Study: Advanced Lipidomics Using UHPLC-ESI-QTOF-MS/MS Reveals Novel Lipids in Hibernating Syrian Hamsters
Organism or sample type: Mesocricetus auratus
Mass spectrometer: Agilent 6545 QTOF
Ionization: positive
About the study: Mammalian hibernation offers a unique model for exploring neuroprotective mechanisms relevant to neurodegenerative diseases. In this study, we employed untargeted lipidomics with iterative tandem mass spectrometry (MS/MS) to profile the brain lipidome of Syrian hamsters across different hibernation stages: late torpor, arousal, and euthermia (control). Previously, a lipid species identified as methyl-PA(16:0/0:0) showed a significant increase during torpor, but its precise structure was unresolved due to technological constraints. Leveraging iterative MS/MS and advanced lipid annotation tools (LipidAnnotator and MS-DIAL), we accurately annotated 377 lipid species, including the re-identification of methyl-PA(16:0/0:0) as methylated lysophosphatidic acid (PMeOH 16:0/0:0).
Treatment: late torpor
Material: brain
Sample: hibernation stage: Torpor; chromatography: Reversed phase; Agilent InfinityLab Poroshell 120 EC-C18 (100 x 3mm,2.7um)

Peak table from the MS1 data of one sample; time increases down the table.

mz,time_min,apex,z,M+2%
1090.047,5.87,1.3e3,2,-
883.532,5.87,8.7e2,1,-
905.516,5.87,8.3e2,-,-
880.648,5.88,3.2e3,1,19
1101.040,5.88,1.7e3,2,-
1123.021,5.88,1.1e3,2,-
1134.014,5.88,9.1e2,2,-
638.583,5.90,4.2e3,1,15
801.582,5.90,1.6e3,-,-
580.530,5.90,9.5e2,1,-
860.601,5.90,9.0e2,1,-
731.557,5.92,1.9e3,1,-
124.112,5.92,1.7e3,-,-
698.522,5.92,1.4e3,-,-
697.524,5.92,8.7e2,-,-
840.655,5.92,7.7e2,1,-
612.556,5.95,1.4e3,1,-
850.522,5.95,8.0e2,-,-
178.124,5.97,1.0e3,-,-
105.029,5.98,1.3e3,-,-
409.372,5.98,7.5e2,-,-
516.426,6.02,1.9e3,-,-
742.539,6.02,1.6e3,1,-
678.506,6.02,1.2e3,1,-
859.533,6.03,5.7e3,1,14
903.497,6.03,3.3e3,1,-
876.560,6.03,1.7e3,1,-
666.613,6.03,8.3e2,-,-
824.659,6.03,8.0e2,-,-
562.566,6.03,7.5e2,-,-
845.673,6.05,1.3e3,1,-
623.504,6.05,9.7e2,1,-
805.578,6.05,9.1e2,-,-
566.525,6.07,2.0e3,1,-
309.227,6.08,9.6e2,-,-
517.429,6.08,7.8e2,-,-
126.111,6.10,1.9e3,-,-
549.488,6.10,1.1e3,1,-
798.562,6.12,2.7e3,1,-
834.628,6.12,1.1e3,1,-
779.585,6.12,9.3e2,-,-
842.589,6.13,2.6e3,-,-
701.559,6.15,3.1e3,1,-
885.548,6.15,1.5e3,1,-
878.658,6.15,1.2e3,1,-
437.354,6.15,9.9e2,-,-
806.535,6.15,9.9e2,1,-
784.544,6.15,9.2e2,-,-
130.086,6.15,8.7e2,-,-
558.451,6.15,8.6e2,-,-
625.519,6.17,3.6e3,1,20
907.531,6.17,1.6e3,1,-
718.538,6.17,9.5e2,-,-
866.590,6.17,8.2e2,-,-
929.511,6.17,8.0e2,-,-
641.545,6.18,7.5e2,-,-
605.455,6.20,4.5e3,1,-
864.653,6.20,3.0e3,1,18
557.450,6.20,2.0e3,-,-
1590.845,6.20,1.9e3,1,47
443.305,6.20,1.8e3,1,-
704.522,6.20,1.8e3,1,-
826.592,6.20,1.7e3,-,-
384.362,6.20,1.4e3,-,-
366.139,6.20,1.2e3,-,-
889.900,6.20,1.2e3,2,-
171.156,6.20,8.5e2,-,-
673.505,6.20,8.0e2,-,-
691.562,6.20,7.5e2,-,-
994.865,6.20,7.4e2,2,-
531.407,6.22,3.9e3,1,12
846.622,6.22,2.3e3,1,-
900.893,6.22,2.1e3,2,-
900.724,6.22,2.0e3,1,-
830.625,6.22,1.8e3,1,-
1181.750,6.22,1.5e3,1,-
569.384,6.22,1.0e3,-,-
806.919,6.22,9.9e2,2,-
316.234,6.22,8.5e2,-,-
824.541,6.22,7.8e2,1,-
553.389,6.23,1.1e3,-,-
829.570,6.23,8.4e2,-,-
599.503,6.25,2.5e3,-,-
575.502,6.25,1.7e3,1,-
793.498,6.25,9.1e2,-,-
788.541,6.25,9.1e2,1,-
808.513,6.27,2.9e3,1,-
830.495,6.27,9.4e2,1,-
279.093,6.27,8.0e2,-,-
800.544,6.28,1.0e3,1,-
564.429,6.30,1.7e3,-,-
441.384,6.32,2.2e3,1,-
788.580,6.32,1.3e3,1,-
665.546,6.32,1.2e3,1,-
804.553,6.32,9.7e2,1,-
760.549,6.33,1.9e3,-,-
836.528,6.33,7.5e2,-,-
834.527,6.35,1.1e3,-,-
744.553,6.35,9.4e2,-,-
767.542,6.35,8.8e2,-,-
731.544,6.37,1.8e3,-,-
862.637,6.37,9.2e2,1,-
400.345,6.37,7.7e2,-,-
868.519,6.38,4.5e3,1,15
808.546,6.38,1.4e3,-,-
854.569,6.38,1.3e3,1,-
766.538,6.40,1.5e3,-,-
761.551,6.40,1.2e3,-,-
950.522,6.40,1.0e3,-,-
840.654,6.40,9.5e2,1,-
806.544,6.40,9.2e2,1,-
558.424,6.40,8.3e2,-,-
494.566,6.42,2.9e3,-,-
933.509,6.42,8.1e2,2,-
367.335,6.43,1.4e3,-,-
721.585,6.45,5.3e3,1,14
103.131,6.45,2.1e3,-,-
743.567,6.45,8.1e2,-,-
784.513,6.47,2.0e3,1,-
234.185,6.47,8.0e2,-,-
669.577,6.48,1.6e3,1,-
184.170,6.48,1.4e3,-,-
699.551,6.48,8.3e2,-,-
178.124,6.50,8.0e2,-,-
730.538,6.52,3.1e3,-,-
495.569,6.52,1.0e3,-,-
601.518,6.52,8.9e2,1,-
760.512,6.52,8.8e2,-,-
842.590,6.53,2.8e3,1,-
689.558,6.53,1.1e3,-,-
657.235,6.55,4.0e3,1,-
955.491,6.55,2.2e3,2,-
966.483,6.55,1.5e3,2,-
1209.781,6.55,1.5e3,1,28
977.474,6.55,1.4e3,2,-
780.553,6.55,1.2e3,1,-
1231.763,6.55,1.1e3,1,-
763.596,6.55,9.5e2,1,-
445.380,6.57,9.6e2,-,-
613.517,6.58,9.9e2,-,-
739.525,6.60,3.3e3,1,14
782.532,6.60,1.9e3,-,-
800.544,6.60,1.2e3,1,-
719.534,6.60,9.2e2,-,-
822.526,6.60,9.0e2,1,-
830.565,6.62,1.3e3,1,-
659.519,6.62,1.2e3,-,-
698.500,6.62,8.2e2,1,-
710.592,6.63,6.1e3,1,19
695.593,6.63,2.2e3,1,-
792.575,6.63,2.2e3,1,-
934.526,6.63,1.9e3,1,25
685.572,6.63,1.8e3,1,-
790.548,6.63,1.1e3,1,-
1040.472,6.63,1.0e3,-,-
685.531,6.63,9.9e2,1,-
770.612,6.63,8.3e2,-,-
649.501,6.63,7.9e2,-,-
804.554,6.65,9.5e2,1,42
443.399,6.68,3.4e3,1,-
784.546,6.68,7.8e2,1,-
802.595,6.70,3.2e3,-,-
826.594,6.70,1.4e3,1,-
138.128,6.71,2.0e3,-,-
644.545,6.71,1.2e3,-,-
866.591,6.71,9.2e2,1,-
762.562,6.73,7.9e2,-,-
230.957,6.76,9.9e2,-,-
254.138,6.76,8.9e2,-,-
770.567,6.76,7.9e2,1,-
226.134,6.78,8.5e2,-,-
654.579,6.80,7.4e2,-,-
824.542,6.81,1.0e3,1,-
152.107,6.81,8.7e2,-,-
806.532,6.81,8.7e2,1,-
551.503,6.83,2.3e3,1,12
746.612,6.83,8.8e2,1,-
833.514,6.83,8.2e2,-,-
766.537,6.85,1.7e3,1,-
824.578,6.85,1.6e3,1,-
718.538,6.85,1.4e3,1,-
806.567,6.86,1.1e3,1,-
110.096,6.88,2.9e3,-,-
670.567,6.90,9.7e2,-,-
862.627,6.91,8.3e2,1,-
587.477,6.93,8.7e2,1,-
178.127,6.93,8.2e2,-,-
468.441,6.95,8.0e2,-,-
837.549,6.98,1.1e3,-,-
859.530,7.00,3.5e3,1,16
881.512,7.00,2.0e3,1,-
651.534,7.00,2.0e3,1,-
782.533,7.00,1.5e3,1,-
745.556,7.00,1.1e3,-,-
911.563,7.00,1.0e3,1,-
933.545,7.01,9.3e2,1,-
667.561,7.03,2.4e3,1,-
695.592,7.03,1.6e3,-,-
101.107,7.03,1.5e3,-,-
772.549,7.03,1.1e3,-,-
